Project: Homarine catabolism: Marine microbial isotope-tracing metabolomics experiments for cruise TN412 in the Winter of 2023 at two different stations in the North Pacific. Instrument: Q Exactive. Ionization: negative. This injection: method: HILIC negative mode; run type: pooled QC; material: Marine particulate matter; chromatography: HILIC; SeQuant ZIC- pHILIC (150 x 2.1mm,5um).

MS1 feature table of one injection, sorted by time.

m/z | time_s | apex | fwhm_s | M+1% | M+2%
254.924 | 871 | 6.0e4 | 29 | - | -
254.425 | 871 | 5.1e4 | 7 | - | -
230.955 | 871 | 4.7e4 | 46 | - | -
116.927 | 876 | 2.0e5 | 195 | - | -
199.073 | 876 | 6.2e4 | 17 | - | -
241.085 | 878 | 4.8e4 | 9 | - | -
89.013 | 879 | 1.7e5 | 55 | - | -
311.398 | 879 | 7.8e4 | 71 | - | -
149.054 | 879 | 5.1e4 | 24 | - | -
340.892 | 880 | 4.5e4 | 8 | - | -
90.970 | 881 | 4.4e5 | 25 | - | -
256.947 | 881 | 8.7e4 | 29 | - | -
221.944 | 881 | 4.7e4 | 7 | - | -
94.992 | 883 | 6.2e4 | 47 | - | -
164.046 | 884 | 1.1e5 | 17 | - | -
312.398 | 884 | 7.8e4 | 14 | - | -
151.062 | 884 | 7.6e4 | 20 | - | -
158.035 | 884 | 5.5e4 | 22 | - | -
148.062 | 884 | 5.0e4 | 36 | - | -
162.030 | 884 | 4.7e4 | 14 | - | -
149.035 | 884 | 4.5e4 | 11 | - | -
122.035 | 885 | 4.9e5 | 32 | - | -
134.035 | 885 | 4.6e5 | 63 | 9 | -
147.067 | 885 | 2.7e5 | 28 | - | -
160.051 | 885 | 1.6e5 | 13 | - | -
178.062 | 885 | 9.3e4 | 6 | - | -
94.040 | 885 | 8.2e4 | 34 | - | -
188.057 | 885 | 7.9e4 | 26 | - | -
243.100 | 885 | 5.1e4 | 8 | - | -
188.094 | 885 | 4.8e4 | 41 | - | -
61.001 | 886 | 2.3e5 | 7 | - | -
116.927 | 886 | 1.7e5 | 17 | - | -
113.035 | 886 | 1.2e5 | 18 | - | -
120.019 | 886 | 1.2e5 | 10 | - | -
107.037 | 886 | 9.2e4 | 14 | - | -
117.020 | 886 | 8.2e4 | 15 | - | -
176.046 | 886 | 6.7e4 | 25 | - | -
199.062 | 886 | 6.6e4 | 15 | - | -
172.051 | 886 | 5.2e4 | 29 | - | -
263.912 | 886 | 4.8e4 | 8 | - | -
157.011 | 886 | 4.7e4 | 11 | - | -
135.944 | 887 | 2.1e5 | 126 | - | -
256.424 | 887 | 7.5e4 | 32 | - | -
220.938 | 887 | 5.8e4 | 30 | - | -
151.039 | 887 | 5.8e4 | 23 | - | -
187.958 | 887 | 4.8e4 | 10 | - | -
311.897 | 888 | 1.0e5 | 84 | - | -
243.932 | 888 | 6.2e4 | 20 | - | -
112.051 | 888 | 5.9e4 | 10 | - | -
215.093 | 888 | 5.7e4 | 11 | - | -
158.963 | 890 | 5.1e4 | 12 | - | -
237.124 | 890 | 4.7e4 | 11 | - | -
72.992 | 890 | 4.5e4 | 11 | - | -
148.961 | 891 | 1.3e5 | 131 | - | -
76.990 | 892 | 5.1e5 | 37 | - | -
177.041 | 892 | 5.8e4 | 6 | - | -
122.071 | 892 | 5.2e4 | 30 | - | -
180.077 | 892 | 5.0e4 | 24 | - | -
208.949 | 892 | 4.8e4 | 24 | - | -
61.005 | 894 | 5.9e4 | 17 | - | -
73.016 | 897 | 4.9e4 | 6 | - | -
124.051 | 898 | 3.2e5 | 17 | - | -
187.062 | 898 | 1.7e5 | 18 | - | -
133.040 | 898 | 1.6e5 | 17 | - | -
96.056 | 898 | 1.6e5 | 17 | - | -
184.062 | 898 | 9.5e4 | 25 | - | -
115.029 | 898 | 8.2e4 | 8 | - | -
155.035 | 898 | 6.9e4 | 6 | - | -
84.044 | 898 | 6.9e4 | 53 | - | -
176.082 | 898 | 6.2e4 | 4 | - | -
200.057 | 898 | 6.2e4 | 25 | - | -
95.060 | 898 | 5.7e4 | 51 | - | -
175.062 | 899 | 3.2e5 | 28 | - | -
121.040 | 899 | 2.3e5 | 5 | - | -
198.078 | 899 | 1.6e5 | 27 | - | -
152.046 | 899 | 1.4e5 | 26 | - | -
135.067 | 899 | 1.1e5 | 9 | - | -
93.008 | 900 | 4.1e5 | 19 | - | -
61.017 | 901 | 3.8e5 | 4 | - | -
61.115 | 901 | 2.2e5 | 4 | - | -
532.768 | 903 | 4.7e5 | 19 | - | -
226.930 | 903 | 3.7e5 | 15 | - | -
95.951 | 904 | 5.0e5 | 17 | - | -
100.959 | 905 | 5.4e5 | 18 | - | -
317.861 | 907 | 4.9e5 | 10 | - | -
107.043 | 907 | 4.2e5 | 27 | - | -
510.799 | 907 | 3.2e5 | 15 | - | -
124.039 | 907 | 3.2e5 | 15 | - | -
74.024 | 910 | 3.0e5 | 17 | - | -
96.888 | 910 | 3.5e5 | 15 | - | -
81.952 | 910 | 3.5e5 | 21 | - | -
174.937 | 912 | 2.7e5 | 14 | - | -
61.115 | 912 | 2.5e5 | 18 | - | -
124.051 | 913 | 5.0e5 | 6 | - | -
93.008 | 913 | 4.8e5 | 7 | - | -
82.040 | 914 | 4.7e5 | 23 | - | -
108.019 | 914 | 4.5e5 | 8 | - | -
135.944 | 914 | 3.4e5 | 12 | - | -
67.029 | 914 | 3.2e5 | 14 | - | -
61.017 | 914 | 2.3e5 | 7 | - | -
177.078 | 914 | 2.2e5 | 20 | - | -
157.015 | 915 | 5.3e5 | 95 | - | -
111.055 | 916 | 3.1e5 | 19 | - | -
61.001 | 919 | 4.5e5 | 7 | - | -
249.977 | 919 | 2.9e5 | 20 | - | -
215.074 | 919 | 2.5e5 | 22 | - | -
73.028 | 920 | 2.7e5 | 22 | - | -
97.030 | 920 | 1.8e5 | 5 | - | -
118.941 | 921 | 4.4e5 | 22 | - | -
86.024 | 921 | 3.5e5 | 20 | - | -
87.044 | 921 | 2.9e5 | 17 | - | -
91.021 | 921 | 1.6e5 | 4 | - | -
152.917 | 922 | 3.7e5 | 29 | - | -
92.049 | 922 | 1.6e5 | 14 | - | -
157.123 | 922 | 1.5e5 | 10 | - | -
115.075 | 923 | 2.2e5 | 19 | - | -
171.067 | 924 | 5.3e5 | 11 | - | -
150.066 | 924 | 5.0e5 | 11 | - | -
95.024 | 924 | 3.8e5 | 13 | - | -
89.013 | 924 | 2.2e5 | 11 | - | -
125.035 | 924 | 2.1e5 | 16 | - | -
172.062 | 924 | 1.5e5 | 10 | - | -
110.043 | 924 | 1.4e5 | 10 | - | -
150.030 | 924 | 1.4e5 | 8 | - | -
152.046 | 924 | 1.3e5 | 11 | - | -
159.067 | 924 | 4.6e5 | 11 | - | -
147.067 | 924 | 3.2e5 | 11 | - | -
144.056 | 924 | 2.3e5 | 16 | - | -
190.073 | 924 | 2.0e5 | 8 | - | -
119.024 | 924 | 1.6e5 | 10 | - | -
160.062 | 924 | 1.2e5 | 9 | - | -
141.001 | 924 | 9.4e4 | 26 | - | -
61.017 | 925 | 3.9e5 | 6 | - | -
96.908 | 925 | 3.3e5 | 7 | - | -
97.009 | 925 | 2.9e5 | 7 | - | -
166.054 | 926 | 1.6e5 | 146 | - | -
121.028 | 926 | 1.5e5 | 8 | - | -
116.024 | 927 | 2.8e5 | 11 | - | -
135.055 | 927 | 1.8e5 | 10 | - | -
99.019 | 927 | 1.7e5 | 10 | - | -
94.029 | 927 | 1.4e5 | 7 | - | -
173.046 | 927 | 1.4e5 | 10 | - | -
98.035 | 927 | 1.3e5 | 6 | - | -
135.067 | 927 | 1.1e5 | 7 | - | -
164.082 | 927 | 9.6e4 | 10 | - | -
165.077 | 927 | 8.6e4 | 7 | - | -
434.800 | 928 | 2.1e5 | 10 | - | -
96.977 | 928 | 1.7e5 | 6 | - | -
176.932 | 928 | 7.8e4 | 28 | - | -
435.801 | 929 | 1.4e5 | 7 | - | -
205.159 | 929 | 1.3e5 | 8 | - | -
104.024 | 929 | 1.2e5 | 9 | - | -
174.067 | 929 | 1.2e5 | 5 | - | -
135.030 | 929 | 1.0e5 | 8 | - | -
336.834 | 930 | 1.9e5 | 9 | - | -
325.849 | 930 | 1.3e5 | 5 | 45 | -
326.848 | 930 | 1.0e5 | 7 | - | -
337.834 | 930 | 7.6e4 | 9 | - | -
256.877 | 931 | 1.7e5 | 17 | - | -
276.866 | 931 | 9.1e4 | 8 | - | -
227.881 | 933 | 6.1e4 | 10 | - | -
61.998 | 934 | 1.1e5 | 26 | - | -
154.965 | 934 | 5.8e4 | 9 | - | -
76.987 | 935 | 2.2e5 | 13 | - | -
196.928 | 936 | 6.3e4 | 29 | - | -
154.061 | 938 | 4.9e4 | 33 | - | -
95.979 | 939 | 5.4e4 | 17 | - | -
128.967 | 939 | 1.9e5 | 11 | - | -
66.009 | 940 | 4.8e5 | 8 | - | -
188.057 | 940 | 8.6e4 | 34 | - | -
84.027 | 940 | 5.8e4 | 22 | - | -
141.066 | 941 | 4.5e4 | 19 | - | -
147.030 | 943 | 9.0e4 | 14 | - | -
176.082 | 943 | 6.0e4 | 36 | - | -
211.074 | 943 | 5.9e4 | 14 | - | -
148.062 | 943 | 5.2e4 | 38 | - | -
147.056 | 943 | 5.0e4 | 17 | - | -
146.071 | 944 | 1.8e5 | 32 | - | -
121.040 | 945 | 2.8e5 | 34 | - | -
194.930 | 945 | 1.9e5 | 33 | - | -
84.008 | 945 | 1.0e5 | 12 | - | -
117.020 | 945 | 9.7e4 | 7 | - | -
61.027 | 945 | 8.8e4 | 11 | - | -
188.094 | 945 | 7.6e4 | 9 | - | -
162.078 | 945 | 7.5e4 | 17 | - | -
110.024 | 945 | 7.2e4 | 34 | - | -
169.051 | 945 | 6.3e4 | 34 | - | -
205.073 | 945 | 6.1e4 | 31 | - | -
159.030 | 945 | 5.8e4 | 27 | - | -
180.077 | 945 | 5.1e4 | 25 | - | -
217.073 | 945 | 5.0e4 | 8 | - | -
160.070 | 945 | 4.8e4 | 15 | - | -
132.039 | 945 | 4.8e4 | 12 | - | -
96.008 | 946 | 9.3e4 | 23 | - | -
79.029 | 946 | 8.6e4 | 18 | - | -
89.023 | 948 | 5.9e4 | 28 | - | -
165.077 | 949 | 1.1e5 | 17 | - | -
139.050 | 949 | 1.0e5 | 15 | - | -
112.039 | 949 | 6.1e4 | 27 | - | -
93.045 | 949 | 6.0e4 | 11 | - | -
